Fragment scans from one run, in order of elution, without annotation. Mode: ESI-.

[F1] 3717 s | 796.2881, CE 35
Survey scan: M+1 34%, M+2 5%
++++, over 50%: 486.1948 / 504.2229 / 778.2998
+++, 20 to 50%: 505.3004 / 667.3398 / 762.2870 / 779.3096
++, 5 to 20%: 417.1982 / 442.2126 / 744.2916

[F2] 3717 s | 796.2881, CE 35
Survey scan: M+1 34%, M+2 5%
++++, over 50%: 504.2401 / 779.3152
+++, 20 to 50%: 486.2328 / 487.2839 / 505.2608 / 780.4075
++, 5 to 20%: 506.3162 / 668.3632 / 745.1738 / 763.4090

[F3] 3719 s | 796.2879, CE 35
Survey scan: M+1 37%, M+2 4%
++++, over 50%: 486.1990 / 504.2441 / 778.3211 / 779.3773
+++, 20 to 50%: 505.2464
++, 5 to 20%: 442.2811 / 487.2153 / 667.2972 / 762.3627 / 763.4587

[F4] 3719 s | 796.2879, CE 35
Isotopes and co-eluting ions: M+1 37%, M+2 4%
++++, over 50%: 504.2458 / 505.2394 / 779.2908 / 780.3123
+++, 20 to 50%: 486.2144 / 487.2127 / 506.1991 / 763.3717
++, 5 to 20%: 488.1931 / 668.3126

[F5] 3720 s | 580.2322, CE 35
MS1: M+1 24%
++++, over 50%: 536.3062
+++, 20 to 50%: 562.1196
++, 5 to 20%: 253.2008 / 271.9608 / 303.9625 / 431.3712 / 464.2118 / 502.4839 / 508.4461 / 534.3953

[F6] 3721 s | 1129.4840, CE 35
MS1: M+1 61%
++++, over 50%: 918.0408 / 937.6191 / 1067.4945 / 1111.3979
+++, 20 to 50%: 474.2012 / 657.3926 / 822.8431 / 1000.5181 / 1070.0470 / 1085.9298

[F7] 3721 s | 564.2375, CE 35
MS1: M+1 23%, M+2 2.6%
++++, over 50%: 308.2037
+++, 20 to 50%: 306.1030 / 307.1539
++, 5 to 20%: 254.1775 / 272.0813 / 273.1404 / 290.1473 / 548.3251
+, up to 5%: 255.1643 / 274.2209

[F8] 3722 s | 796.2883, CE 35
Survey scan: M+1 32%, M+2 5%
++++, over 50%: 504.2174 / 505.2479 / 779.2802 / 780.3956
+++, 20 to 50%: 486.2356 / 487.2189 / 506.2682 / 763.4361
++, 5 to 20%: 488.2186 / 668.3780

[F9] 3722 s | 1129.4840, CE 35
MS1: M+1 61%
++++, over 50%: 700.3154 / 872.3104 / 914.8878 / 1112.4321
+++, 20 to 50%: 643.9176 / 850.2748 / 1086.5178
++, 5 to 20%: 477.2796 / 540.6136 / 577.0398

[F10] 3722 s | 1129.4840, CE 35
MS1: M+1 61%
++++, over 50%: 514.7332 / 596.4478 / 872.3865 / 1041.4569
+++, 20 to 50%: 546.2930 / 762.3173 / 799.2105 / 858.5574
++, 5 to 20%: 565.3168

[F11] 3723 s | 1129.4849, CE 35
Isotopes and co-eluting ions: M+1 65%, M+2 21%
++++, over 50%: 856.5104 / 1085.8091 / 1111.4756
+++, 20 to 50%: 750.3346 / 937.2322 / 967.5319

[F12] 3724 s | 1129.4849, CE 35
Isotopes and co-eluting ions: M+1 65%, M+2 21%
++++, over 50%: 564.1865 / 723.1613 / 754.0539 / 828.7489 / 853.7876 / 872.3707
+++, 20 to 50%: 718.1194 / 1042.3340 / 1086.5848 / 1111.9628

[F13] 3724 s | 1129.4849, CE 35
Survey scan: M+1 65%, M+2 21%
++++, over 50%: 737.4768 / 824.6401 / 853.4550 / 933.6688
+++, 20 to 50%: 678.3600 / 789.6662 / 828.4706 / 1112.1927
++, 5 to 20%: 840.7144

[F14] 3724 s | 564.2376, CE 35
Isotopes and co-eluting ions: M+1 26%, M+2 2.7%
++++, over 50%: 308.1503
+++, 20 to 50%: 306.1406 / 307.1791
++, 5 to 20%: 253.9696 / 272.1642 / 274.1441 / 290.0812 / 548.3621
+, up to 5%: 255.2036 / 256.1859

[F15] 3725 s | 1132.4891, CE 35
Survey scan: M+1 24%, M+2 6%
++++, over 50%: 365.1864 / 1008.5210 / 1112.2163
+++, 20 to 50%: 772.2289 / 828.3563 / 1070.4656
++, 5 to 20%: 874.5638 / 959.3230

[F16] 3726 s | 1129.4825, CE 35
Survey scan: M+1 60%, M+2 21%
++++, over 50%: 1085.7107 / 1111.7859
++, 5 to 20%: 411.2262

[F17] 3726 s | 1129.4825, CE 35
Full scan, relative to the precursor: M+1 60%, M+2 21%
++++, over 50%: 442.2178 / 872.0276 / 944.7889 / 1042.5449 / 1086.4259
+++, 20 to 50%: 512.0107 / 520.5635 / 708.5634 / 744.1477 / 839.3557

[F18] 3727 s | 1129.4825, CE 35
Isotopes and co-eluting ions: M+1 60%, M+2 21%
++++, over 50%: 872.4009 / 873.3063 / 1111.8265 / 1112.5883
+++, 20 to 50%: 564.2594 / 800.7754 / 822.4829 / 871.3768 / 1085.6733
++, 5 to 20%: 836.4519

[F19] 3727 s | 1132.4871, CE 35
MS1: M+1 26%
++++, over 50%: 830.3271 / 1112.2021
+++, 20 to 50%: 597.2036 / 1003.4570 / 1113.0328
++, 5 to 20%: 829.5098 / 873.4092 / 1087.3665 / 1088.7017 / 1114.1633

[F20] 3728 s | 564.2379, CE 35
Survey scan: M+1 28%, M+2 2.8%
++++, over 50%: 306.0762
++, 5 to 20%: 254.1362 / 272.1458 / 288.1577
+, up to 5%: 546.2360

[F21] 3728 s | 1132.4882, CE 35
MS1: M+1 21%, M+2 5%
++++, over 50%: 545.5099 / 598.3375 / 710.2705 / 744.4845 / 874.4221 / 1087.0552 / 1100.1754 / 1111.9348
+++, 20 to 50%: 1011.6498 / 1113.2217

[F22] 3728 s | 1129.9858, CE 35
++++, over 50%: 564.1343 / 819.2571 / 871.6031
+++, 20 to 50%: 827.8448
++, 5 to 20%: 564.7899

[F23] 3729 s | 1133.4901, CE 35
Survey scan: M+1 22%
++++, over 50%: 869.0449 / 874.9644
+++, 20 to 50%: 642.1129 / 855.4377 / 872.3273
++, 5 to 20%: 702.4666

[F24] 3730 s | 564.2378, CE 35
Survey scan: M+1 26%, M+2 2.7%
++++, over 50%: 306.0899
++, 5 to 20%: 254.0379 / 272.1539
+, up to 5%: 179.0538 / 210.0756 / 288.0421 / 546.3903

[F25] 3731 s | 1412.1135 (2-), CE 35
++++, over 50%: 800.1710 / 1390.8499
+++, 20 to 50%: 1266.7050

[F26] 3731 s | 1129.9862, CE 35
++++, over 50%: 1085.3564
+++, 20 to 50%: 835.5471
++, 5 to 20%: 555.0739 / 871.6426

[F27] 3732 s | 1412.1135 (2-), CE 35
++++, over 50%: 847.2480

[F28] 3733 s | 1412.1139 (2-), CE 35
++++, over 50%: 1351.8909

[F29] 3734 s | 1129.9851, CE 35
++++, over 50%: 871.6914 / 1067.4846 / 1085.0576
+++, 20 to 50%: 827.2457

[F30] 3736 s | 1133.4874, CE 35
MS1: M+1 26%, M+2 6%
++++, over 50%: 912.9446 / 1057.2605 / 1090.0505 / 1112.9973
+++, 20 to 50%: 656.1874 / 808.5126 / 812.9366 / 1101.5642 / 1115.5952
++, 5 to 20%: 1114.1068

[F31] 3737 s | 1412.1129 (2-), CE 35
++++, over 50%: 1255.7378

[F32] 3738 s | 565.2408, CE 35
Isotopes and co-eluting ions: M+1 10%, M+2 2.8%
++++, over 50%: 306.1040
+++, 20 to 50%: 307.1180
++, 5 to 20%: 254.0609 / 272.1162 / 273.1905 / 288.0789 / 546.2414 / 547.1771
+, up to 5%: 255.0466 / 289.0793

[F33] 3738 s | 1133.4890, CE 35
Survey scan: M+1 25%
++++, over 50%: 874.4761 / 919.8949 / 1089.4738
+++, 20 to 50%: 897.4929 / 1114.1637

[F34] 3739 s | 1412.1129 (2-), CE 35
++++, over 50%: 1370.8010 / 1373.5256 / 1395.2715

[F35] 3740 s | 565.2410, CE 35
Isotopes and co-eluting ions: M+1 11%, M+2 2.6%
++++, over 50%: 306.0993
+++, 20 to 50%: 307.1894
++, 5 to 20%: 254.0452 / 255.1724 / 272.1515 / 547.2899
+, up to 5%: 210.0801 / 273.1371 / 288.1056 / 546.2808

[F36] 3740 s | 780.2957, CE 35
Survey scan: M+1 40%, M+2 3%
++++, over 50%: 486.2367 / 504.2003 / 762.3231
+++, 20 to 50%: 651.3721 / 746.3925
++, 5 to 20%: 254.0531 / 417.1987 / 442.1945 / 452.2380 / 728.3594

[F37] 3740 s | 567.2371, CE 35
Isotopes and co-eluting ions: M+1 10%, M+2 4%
++++, over 50%: 308.1416 / 309.0682
+++, 20 to 50%: 307.1219
++, 5 to 20%: 254.0802 / 255.0367 / 272.1432 / 273.1290 / 290.1404 / 306.1100 / 549.4413

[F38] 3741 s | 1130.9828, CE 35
++++, over 50%: 871.4290 / 1112.1416
+++, 20 to 50%: 512.4938 / 574.6743 / 587.2039 / 1086.5739
++, 5 to 20%: 872.5321 / 977.3357 / 1100.5293
+, up to 5%: 1070.3984

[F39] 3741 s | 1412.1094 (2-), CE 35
++++, over 50%: 1039.6418
+++, 20 to 50%: 1259.1702
++, 5 to 20%: 1275.8505 / 1395.7874

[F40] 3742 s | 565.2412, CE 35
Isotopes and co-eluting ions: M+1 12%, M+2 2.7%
++++, over 50%: 306.0944 / 307.1062
++, 5 to 20%: 254.1665 / 255.1624 / 272.0846 / 273.0757 / 288.2105
+, up to 5%: 179.1235 / 546.3152 / 547.4282

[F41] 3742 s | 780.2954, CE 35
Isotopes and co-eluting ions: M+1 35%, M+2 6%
++++, over 50%: 486.2799 / 504.2786 / 762.3008
++, 5 to 20%: 254.1311 / 375.2698 / 442.2870 / 452.2117 / 651.3797 / 728.3300 / 746.4171

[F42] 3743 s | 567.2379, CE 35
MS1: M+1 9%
++++, over 50%: 308.1732
+++, 20 to 50%: 307.3218 / 309.1243
++, 5 to 20%: 254.1179 / 255.0985 / 272.1201 / 273.1930 / 274.1671 / 306.2229 / 549.3057

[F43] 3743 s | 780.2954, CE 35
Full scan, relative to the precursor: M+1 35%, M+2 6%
++++, over 50%: 486.1818 / 504.2519 / 762.3187 / 763.3149
+++, 20 to 50%: 505.2516 / 651.3242
++, 5 to 20%: 375.2496 / 417.2129 / 442.2663 / 728.3129

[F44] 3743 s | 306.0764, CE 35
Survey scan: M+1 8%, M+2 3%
++++, over 50%: 254.0983 / 255.0739 / 272.1061 / 273.0546 / 288.0990 / 289.1487
++, 5 to 20%: 127.9187 / 143.0325 / 159.9742 / 176.9749

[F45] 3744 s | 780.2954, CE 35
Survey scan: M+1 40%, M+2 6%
++++, over 50%: 486.1833 / 504.2117 / 762.3681
+++, 20 to 50%: 442.1866 / 651.2980
++, 5 to 20%: 254.1496 / 417.3125 / 452.1754 / 728.3310 / 746.4371

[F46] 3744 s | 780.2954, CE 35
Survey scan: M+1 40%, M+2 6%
++++, over 50%: 486.2179 / 504.2105 / 762.3277 / 763.3977
+++, 20 to 50%: 487.2128 / 505.2488
++, 5 to 20%: 417.1548 / 651.2903 / 728.3799 / 729.2678

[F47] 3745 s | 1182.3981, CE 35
++++, over 50%: 617.1853
+++, 20 to 50%: 360.1515 / 618.2315 / 924.2866
++, 5 to 20%: 359.0063 / 464.0661 / 488.3827 / 599.0751 / 925.2490 / 1165.0403

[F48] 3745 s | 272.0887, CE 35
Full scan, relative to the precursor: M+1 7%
++++, over 50%: 254.1268
+++, 20 to 50%: 142.9426 / 179.0891
++, 5 to 20%: 127.9914 / 210.1221
+, up to 5%: 146.0661 / 185.0153 / 228.2168

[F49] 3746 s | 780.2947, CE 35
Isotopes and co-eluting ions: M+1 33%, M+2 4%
++++, over 50%: 486.2208 / 504.2196 / 762.3104
+++, 20 to 50%: 763.2851
++, 5 to 20%: 417.2729 / 442.2833 / 487.3115 / 505.3555 / 651.2990 / 746.3223

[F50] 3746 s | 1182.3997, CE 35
++++, over 50%: 617.2035 / 618.0640
+++, 20 to 50%: 359.0387 / 360.0317 / 924.2590
++, 5 to 20%: 426.3320 / 464.2131 / 488.1353 / 925.2328 / 1164.7936

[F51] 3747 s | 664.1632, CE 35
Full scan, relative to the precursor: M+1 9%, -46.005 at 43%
++++, over 50%: 587.7463 / 617.8776 / 645.2971
+++, 20 to 50%: 334.3484 / 390.2800 / 419.9500 / 513.4087 / 588.6913 / 618.6739 / 646.0839

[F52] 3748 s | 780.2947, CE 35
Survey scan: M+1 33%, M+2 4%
++++, over 50%: 764.3471
+++, 20 to 50%: 488.3235 / 504.3124 / 505.3704 / 506.2896 / 763.3832
++, 5 to 20%: 486.1769 / 487.1790 / 653.4294 / 730.4869

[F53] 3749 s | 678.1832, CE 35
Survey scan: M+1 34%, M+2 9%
++++, over 50%: 306.1214 / 660.2361
+++, 20 to 50%: 371.2150
++, 5 to 20%: 254.1568 / 272.2206 / 288.1389 / 405.1974 / 549.2574 / 585.2250 / 588.3477

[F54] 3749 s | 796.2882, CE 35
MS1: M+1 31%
++++, over 50%: 778.3428
+++, 20 to 50%: 486.1428 / 504.1184
++, 5 to 20%: 417.3476 / 470.2579 / 667.3799 / 734.5963 / 744.2416 / 762.3475 / 777.5967

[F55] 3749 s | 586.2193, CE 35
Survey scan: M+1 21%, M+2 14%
++++, over 50%: 327.9890 / 526.3618
+++, 20 to 50%: 413.4160
++, 5 to 20%: 268.9314 / 305.1711 / 447.2003 / 508.3000 / 524.2495 / 542.1892 / 545.4571

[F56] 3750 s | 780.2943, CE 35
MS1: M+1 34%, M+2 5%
++++, over 50%: 763.5002 / 764.4549
+++, 20 to 50%: 486.2803 / 487.2833 / 504.1525 / 505.2974 / 506.2065 / 730.4705
++, 5 to 20%: 488.1257 / 748.4533

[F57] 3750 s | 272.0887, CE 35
++++, over 50%: 254.1394
+++, 20 to 50%: 143.0309 / 179.0865
++, 5 to 20%: 128.0844 / 210.1293
+, up to 5%: 145.8345 / 184.9754 / 197.0950 / 228.2533

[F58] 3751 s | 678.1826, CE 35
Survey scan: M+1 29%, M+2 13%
++++, over 50%: 306.0943 / 660.1763
+++, 20 to 50%: 371.1865
++, 5 to 20%: 254.0819 / 272.1893 / 288.1648 / 549.2686 / 585.2757 / 588.2054 / 598.3069

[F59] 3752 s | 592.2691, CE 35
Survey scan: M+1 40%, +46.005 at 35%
++++, over 50%: 334.2685
+++, 20 to 50%: 574.4497
++, 5 to 20%: 282.0018 / 292.1098 / 300.2488 / 409.1243 / 514.6198 / 522.5587 / 530.2938 / 548.0567

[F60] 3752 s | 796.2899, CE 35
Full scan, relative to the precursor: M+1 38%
++++, over 50%: 504.2079 / 778.3693
+++, 20 to 50%: 486.1876 / 762.3901
++, 5 to 20%: 442.1027 / 452.1102 / 666.9241 / 734.4866 / 744.2925 / 777.6118

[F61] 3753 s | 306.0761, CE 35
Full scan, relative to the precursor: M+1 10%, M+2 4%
++++, over 50%: 254.0534 / 272.2086 / 288.0518
++, 5 to 20%: 127.9928 / 143.0617 / 160.0294 / 177.0517 / 179.0225
+, up to 5%: 210.1467

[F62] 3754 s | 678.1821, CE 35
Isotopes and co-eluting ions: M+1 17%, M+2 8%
++++, over 50%: 306.0954 / 660.2377
+++, 20 to 50%: 371.2358
++, 5 to 20%: 254.1440 / 272.1491 / 288.0877 / 405.1790 / 549.2819 / 585.1647 / 598.3675

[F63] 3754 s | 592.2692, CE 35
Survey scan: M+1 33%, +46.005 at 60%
++++, over 50%: 334.2074
+++, 20 to 50%: 574.4006
++, 5 to 20%: 300.1363 / 463.1806 / 514.3945 / 548.4772
+, up to 5%: 281.9607 / 299.1415 / 323.0931 / 583.1407

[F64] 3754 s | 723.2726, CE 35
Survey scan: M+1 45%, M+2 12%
++++, over 50%: 403.1469
+++, 20 to 50%: 679.3550
++, 5 to 20%: 369.1497 / 385.2674 / 447.2365 / 701.3139 / 705.1547
+, up to 5%: 257.0816 / 351.1769 / 359.2058

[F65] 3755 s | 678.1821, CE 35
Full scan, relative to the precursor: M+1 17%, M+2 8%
++++, over 50%: 306.0989 / 661.2790
+++, 20 to 50%: 307.1978 / 371.2252 / 660.3157
++, 5 to 20%: 254.1210 / 272.2296 / 372.2749 / 586.2543 / 635.3576

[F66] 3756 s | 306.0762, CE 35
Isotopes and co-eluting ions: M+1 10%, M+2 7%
++++, over 50%: 254.0871 / 272.1598 / 288.1432
++, 5 to 20%: 128.0112 / 143.0090 / 159.9879 / 176.9449 / 179.0782 / 210.1630
+, up to 5%: 171.1626

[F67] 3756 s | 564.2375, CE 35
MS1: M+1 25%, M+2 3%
++++, over 50%: 308.1521
+++, 20 to 50%: 254.2104 / 272.1308 / 306.1501 / 307.1727
++, 5 to 20%: 178.9457 / 273.9672 / 469.3975 / 522.3281 / 548.2949

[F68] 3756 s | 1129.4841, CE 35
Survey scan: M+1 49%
++++, over 50%: 1086.8280 / 1111.4762
+++, 20 to 50%: 510.9721 / 923.4746 / 1119.4351
++, 5 to 20%: 612.3822 / 956.6215 / 1085.6042

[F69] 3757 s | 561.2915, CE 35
++++, over 50%: 515.4247 / 517.1861 / 543.4248
+++, 20 to 50%: 432.1067 / 450.0054 / 491.0685 / 544.4525
++, 5 to 20%: 185.0833 / 518.3712 / 546.5502

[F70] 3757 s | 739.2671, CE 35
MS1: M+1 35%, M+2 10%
++++, over 50%: 695.3212 / 721.3589
+++, 20 to 50%: 325.1666 / 403.2148
++, 5 to 20%: 359.2230 / 369.2120 / 385.3034 / 523.2052 / 651.4051 / 677.2660

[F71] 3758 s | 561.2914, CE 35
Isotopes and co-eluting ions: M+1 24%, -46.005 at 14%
++++, over 50%: 515.5613 / 544.4040
+++, 20 to 50%: 271.3272 / 525.4600
++, 5 to 20%: 359.0374 / 414.3469 / 513.3024 / 518.2238 / 541.1951 / 542.7144

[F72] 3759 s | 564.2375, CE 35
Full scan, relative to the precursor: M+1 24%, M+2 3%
++++, over 50%: 306.1161 / 307.3387 / 308.2035
+++, 20 to 50%: 254.1874 / 272.2642
++, 5 to 20%: 178.9928 / 255.2063 / 273.2171 / 469.4193 / 548.2382

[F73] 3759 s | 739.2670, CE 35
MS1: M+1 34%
++++, over 50%: 695.3724 / 721.2559
+++, 20 to 50%: 403.1801 / 677.3215
++, 5 to 20%: 325.1469 / 351.2183 / 359.1813 / 369.2830 / 385.3043 / 523.2185

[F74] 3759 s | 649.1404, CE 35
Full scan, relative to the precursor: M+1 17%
++++, over 50%: 605.2628
++, 5 to 20%: 472.7661 / 534.5444 / 584.6539 / 606.8633 / 631.5063
+, up to 5%: 307.1588 / 417.3566 / 419.1850 / 475.2958

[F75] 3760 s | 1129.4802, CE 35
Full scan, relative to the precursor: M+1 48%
++++, over 50%: 659.3423 / 800.0677 / 822.4086
+++, 20 to 50%: 417.1758 / 554.2495 / 754.3684 / 939.7427 / 967.2488 / 1056.2632 / 1069.2395

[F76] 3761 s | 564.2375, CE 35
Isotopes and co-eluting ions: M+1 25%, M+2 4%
++++, over 50%: 306.1742
++, 5 to 20%: 254.0978 / 272.0885 / 288.0742 / 546.2510
+, up to 5%: 179.0120 / 269.0934

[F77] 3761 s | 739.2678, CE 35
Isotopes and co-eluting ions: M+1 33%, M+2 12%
++++, over 50%: 695.3251 / 721.2488
+++, 20 to 50%: 403.2358
++, 5 to 20%: 325.2003 / 369.2523 / 385.0822 / 412.0913 / 523.2082 / 610.3362 / 677.4431

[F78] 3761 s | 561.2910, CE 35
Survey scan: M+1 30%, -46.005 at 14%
++++, over 50%: 515.2243 / 543.2012
+++, 20 to 50%: 442.4041 / 527.4005 / 544.4117 / 545.4066
++, 5 to 20%: 434.2194 / 458.1622 / 541.5009 / 546.2545

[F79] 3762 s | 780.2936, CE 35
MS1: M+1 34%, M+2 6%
++++, over 50%: 504.2115 / 505.2330 / 737.3587 / 738.3820 / 763.3239 / 764.2985
+++, 20 to 50%: 486.2510 / 487.1985 / 506.3057 / 747.3823

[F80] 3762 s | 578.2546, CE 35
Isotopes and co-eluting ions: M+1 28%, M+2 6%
++++, over 50%: 320.1757
+++, 20 to 50%: 424.3465 / 534.1834 / 560.2661
++, 5 to 20%: 268.1304 / 275.1020 / 286.1999 / 482.2566 / 500.4944 / 516.4803

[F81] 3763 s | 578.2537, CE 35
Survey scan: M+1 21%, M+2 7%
++++, over 50%: 320.1861
+++, 20 to 50%: 286.1868 / 424.4050 / 560.2540
++, 5 to 20%: 302.1140 / 406.2125 / 449.8938 / 500.1794 / 516.3497 / 534.2814

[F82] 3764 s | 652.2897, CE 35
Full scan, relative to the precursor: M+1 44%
++++, over 50%: 394.2333
++, 5 to 20%: 216.0261 / 342.2395 / 360.2099
+, up to 5%: 324.1869 / 376.2546 / 634.3738

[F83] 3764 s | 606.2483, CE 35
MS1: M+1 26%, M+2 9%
++++, over 50%: 562.3519
+++, 20 to 50%: 510.2997 / 528.3494
++, 5 to 20%: 260.1538 / 269.0253 / 269.9916 / 546.4064 / 564.2881 / 588.2131
+, up to 5%: 473.8932

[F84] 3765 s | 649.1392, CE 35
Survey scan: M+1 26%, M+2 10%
++++, over 50%: 605.3549
++, 5 to 20%: 631.3344
+, up to 5%: 271.0883 / 319.1704 / 328.2375 / 487.1389 / 503.3118 / 587.7222 / 601.3248 / 603.2457

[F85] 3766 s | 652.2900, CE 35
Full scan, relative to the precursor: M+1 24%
++++, over 50%: 394.2815
++, 5 to 20%: 216.0383 / 342.1930 / 360.2532 / 376.2344
+, up to 5%: 324.2196 / 378.1647 / 634.2182

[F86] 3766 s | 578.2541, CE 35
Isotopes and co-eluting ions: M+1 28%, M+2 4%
++++, over 50%: 320.1850
+++, 20 to 50%: 482.3373 / 516.1221 / 560.2949
++, 5 to 20%: 286.1402 / 406.3862 / 500.3901 / 534.1628 / 544.2267 / 559.4767

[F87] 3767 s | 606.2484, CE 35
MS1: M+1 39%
++++, over 50%: 562.2821
+++, 20 to 50%: 528.3491
++, 5 to 20%: 260.0748 / 269.1483 / 270.1612 / 474.3403 / 510.3093 / 546.2191 / 564.1544 / 588.0978

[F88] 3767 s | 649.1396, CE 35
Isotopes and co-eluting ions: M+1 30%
++++, over 50%: 605.2240
++, 5 to 20%: 344.8737 / 529.2294 / 563.4438 / 588.3098 / 602.3416 / 630.7775
+, up to 5%: 571.2879 / 581.3806 / 611.3107

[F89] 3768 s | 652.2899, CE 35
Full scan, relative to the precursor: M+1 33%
++++, over 50%: 394.2175
++, 5 to 20%: 216.1234 / 342.1980 / 360.1821 / 376.1937 / 378.2542
+, up to 5%: 608.4188

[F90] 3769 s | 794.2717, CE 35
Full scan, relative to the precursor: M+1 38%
++++, over 50%: 750.3187 / 776.2221
+++, 20 to 50%: 504.2158
++, 5 to 20%: 452.2613 / 470.2147 / 484.1993 / 486.1806 / 520.2637 / 665.3973 / 732.3539

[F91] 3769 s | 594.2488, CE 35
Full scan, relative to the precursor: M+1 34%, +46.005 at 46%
++++, over 50%: 272.1862 / 321.2530
+++, 20 to 50%: 304.1436 / 575.6571 / 576.2703
++, 5 to 20%: 254.1250 / 465.3815 / 518.6071 / 550.5804 / 562.2980

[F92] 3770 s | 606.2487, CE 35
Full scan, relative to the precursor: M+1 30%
++++, over 50%: 562.2381
+++, 20 to 50%: 528.3770
++, 5 to 20%: 260.1248 / 269.1302 / 270.1980 / 474.3007 / 510.4059 / 546.2469 / 564.4803 / 588.0979

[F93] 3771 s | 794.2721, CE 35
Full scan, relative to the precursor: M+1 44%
++++, over 50%: 750.3004
+++, 20 to 50%: 504.2161 / 776.3236
++, 5 to 20%: 452.1211 / 470.3489 / 486.2009 / 502.3239 / 665.3943 / 732.3422 / 775.5670

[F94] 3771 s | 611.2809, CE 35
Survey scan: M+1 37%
++++, over 50%: 535.3110
+++, 20 to 50%: 242.1488 / 579.2381
++, 5 to 20%: 272.1550 / 273.2656 / 323.0721 / 381.3297 / 417.3495 / 578.4456 / 593.4260

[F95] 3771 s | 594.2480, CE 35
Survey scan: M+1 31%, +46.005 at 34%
++++, over 50%: 321.2051
+++, 20 to 50%: 272.1380
++, 5 to 20%: 254.1863 / 336.2252 / 340.1777 / 418.2453 / 507.8897 / 532.3467 / 548.5471 / 576.4819

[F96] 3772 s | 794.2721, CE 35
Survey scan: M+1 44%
++++, over 50%: 750.3239 / 751.4116 / 776.3203 / 777.3285
+++, 20 to 50%: 470.2502 / 486.2760 / 505.3842 / 665.3319
++, 5 to 20%: 484.2181 / 487.3839

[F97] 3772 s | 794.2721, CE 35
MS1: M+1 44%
++++, over 50%: 504.1885 / 752.4857 / 778.3062
+++, 20 to 50%: 486.0953 / 536.2375
++, 5 to 20%: 452.1681 / 470.2857 / 667.3416 / 759.9393 / 762.1142

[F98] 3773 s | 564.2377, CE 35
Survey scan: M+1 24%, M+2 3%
++++, over 50%: 306.1006 / 307.0931
+++, 20 to 50%: 272.1142 / 503.2806
++, 5 to 20%: 254.1641 / 273.1650 / 288.2145 / 469.2490 / 521.3789 / 547.3221

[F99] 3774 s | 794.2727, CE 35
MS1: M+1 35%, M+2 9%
++++, over 50%: 750.4218 / 776.3112
++, 5 to 20%: 323.2607 / 452.1590 / 470.4069 / 484.3445 / 486.3036 / 502.1224 / 504.4056 / 665.2761

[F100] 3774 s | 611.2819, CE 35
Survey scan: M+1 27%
++++, over 50%: 535.2914
+++, 20 to 50%: 578.8994
++, 5 to 20%: 242.1050 / 381.2917
+, up to 5%: 220.9794 / 263.0677 / 306.8407 / 399.3377 / 475.2163 / 591.6950

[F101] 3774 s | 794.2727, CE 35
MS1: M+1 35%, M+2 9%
++++, over 50%: 750.3403 / 751.3961 / 776.3156
+++, 20 to 50%: 502.1469 / 504.3294 / 665.2008 / 777.3112
++, 5 to 20%: 452.1097 / 484.1528 / 505.3638

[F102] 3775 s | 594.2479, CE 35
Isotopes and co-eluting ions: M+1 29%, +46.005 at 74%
++++, over 50%: 272.1390 / 321.3033
+++, 20 to 50%: 254.1176 / 575.9253
++, 5 to 20%: 306.1855 / 358.3220 / 488.1201 / 518.2310 / 532.3001 / 576.6035

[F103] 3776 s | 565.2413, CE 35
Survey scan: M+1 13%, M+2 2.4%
++++, over 50%: 306.1411 / 307.2003
++, 5 to 20%: 254.1743 / 269.0903 / 272.0812 / 273.0910 / 469.4990 / 503.3303 / 521.2435 / 547.4187

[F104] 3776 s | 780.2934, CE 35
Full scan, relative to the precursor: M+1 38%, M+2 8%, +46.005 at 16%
++++, over 50%: 486.2338 / 504.2750 / 736.3841 / 762.2412
+++, 20 to 50%: 417.0355 / 684.1891 / 746.4858
++, 5 to 20%: 470.3250 / 651.4423 / 728.2755

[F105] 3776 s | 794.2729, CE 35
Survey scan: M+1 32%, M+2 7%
++++, over 50%: 751.4891 / 776.3323 / 777.3292
+++, 20 to 50%: 323.2698 / 504.3224 / 665.3361 / 750.4314
++, 5 to 20%: 470.2814 / 486.2806 / 505.2701

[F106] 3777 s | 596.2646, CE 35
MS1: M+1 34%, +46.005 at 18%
++++, over 50%: 564.3364
+++, 20 to 50%: 254.1298 / 272.1758
++, 5 to 20%: 178.9504 / 306.1722 / 323.3702 / 435.2906 / 546.2881 / 578.1614
+, up to 5%: 322.2460

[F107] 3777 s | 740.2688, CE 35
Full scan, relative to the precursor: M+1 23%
++++, over 50%: 306.1551 / 578.3661 / 594.3253 / 622.2741 / 722.2850
+++, 20 to 50%: 611.5170 / 696.3248 / 704.3590
++, 5 to 20%: 534.0167 / 604.3843

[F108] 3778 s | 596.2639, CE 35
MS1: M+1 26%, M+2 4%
++++, over 50%: 272.0433 / 564.3803
+++, 20 to 50%: 254.1362
++, 5 to 20%: 179.0589 / 323.2545 / 435.2320 / 546.1790 / 578.1985
+, up to 5%: 210.0958 / 322.2533

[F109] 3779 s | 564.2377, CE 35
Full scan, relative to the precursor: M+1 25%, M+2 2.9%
++++, over 50%: 306.0917 / 307.1832
+++, 20 to 50%: 272.2256 / 469.4139 / 547.3287
++, 5 to 20%: 254.1526 / 271.2773 / 273.1373 / 502.9109 / 521.3844

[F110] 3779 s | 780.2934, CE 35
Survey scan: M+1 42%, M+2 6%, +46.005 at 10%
++++, over 50%: 486.2231 / 504.2507 / 762.3252
+++, 20 to 50%: 254.1851 / 442.2480 / 728.4158 / 736.3704 / 746.2250
++, 5 to 20%: 417.1520 / 617.3479

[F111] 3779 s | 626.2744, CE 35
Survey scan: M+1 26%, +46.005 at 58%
++++, over 50%: 353.2164
+++, 20 to 50%: 272.1028
++, 5 to 20%: 254.1716 / 563.2546 / 594.3666 / 608.1402

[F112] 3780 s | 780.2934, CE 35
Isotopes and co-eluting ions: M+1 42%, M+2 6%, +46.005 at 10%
++++, over 50%: 486.2526 / 487.2498 / 504.3076 / 505.2904 / 737.4140 / 763.4398
+++, 20 to 50%: 617.9980 / 729.3885 / 747.5030 / 762.2761

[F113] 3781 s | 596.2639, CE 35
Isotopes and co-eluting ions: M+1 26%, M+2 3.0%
++++, over 50%: 272.1098 / 564.2820
+++, 20 to 50%: 254.1490
++, 5 to 20%: 178.9764 / 210.0716 / 435.2951 / 546.2038 / 578.2624
+, up to 5%: 323.2397

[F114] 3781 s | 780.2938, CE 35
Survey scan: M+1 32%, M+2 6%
++++, over 50%: 486.2745 / 504.2889 / 762.2422
+++, 20 to 50%: 254.1495 / 417.0498 / 442.1871 / 617.3090 / 728.3416 / 736.3306 / 746.4846

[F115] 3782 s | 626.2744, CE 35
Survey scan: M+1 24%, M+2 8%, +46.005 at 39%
++++, over 50%: 353.2823
+++, 20 to 50%: 272.1675
++, 5 to 20%: 254.1124 / 563.2677 / 594.2906 / 608.0645
+, up to 5%: 497.2139 / 576.3393

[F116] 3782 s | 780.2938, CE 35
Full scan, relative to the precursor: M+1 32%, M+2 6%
++++, over 50%: 486.2357 / 504.2723
+++, 20 to 50%: 442.2233 / 487.2222 / 505.2923 / 736.2949 / 737.3623 / 746.3678 / 762.2509 / 763.4194

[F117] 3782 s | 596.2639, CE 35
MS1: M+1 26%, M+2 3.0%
++++, over 50%: 272.0955 / 564.2775 / 565.3736
+++, 20 to 50%: 254.0933
++, 5 to 20%: 273.2082 / 435.2809 / 546.2066 / 547.2443 / 578.2029 / 579.3226

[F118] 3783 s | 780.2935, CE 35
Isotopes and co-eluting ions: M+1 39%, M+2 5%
++++, over 50%: 486.1937 / 504.2249 / 762.2874
+++, 20 to 50%: 442.2400 / 487.3312 / 505.2712 / 736.3903 / 746.3192 / 763.3649
++, 5 to 20%: 728.3591

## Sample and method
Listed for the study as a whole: Petroselinum crispum, blank sample
MS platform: LTQ-FT (Thermo Fisher Scientific)
Sample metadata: cultivar: Paramount; tissue: root; organism: Petroselinum crispum
Dataset: LC-MS analysis of parsley
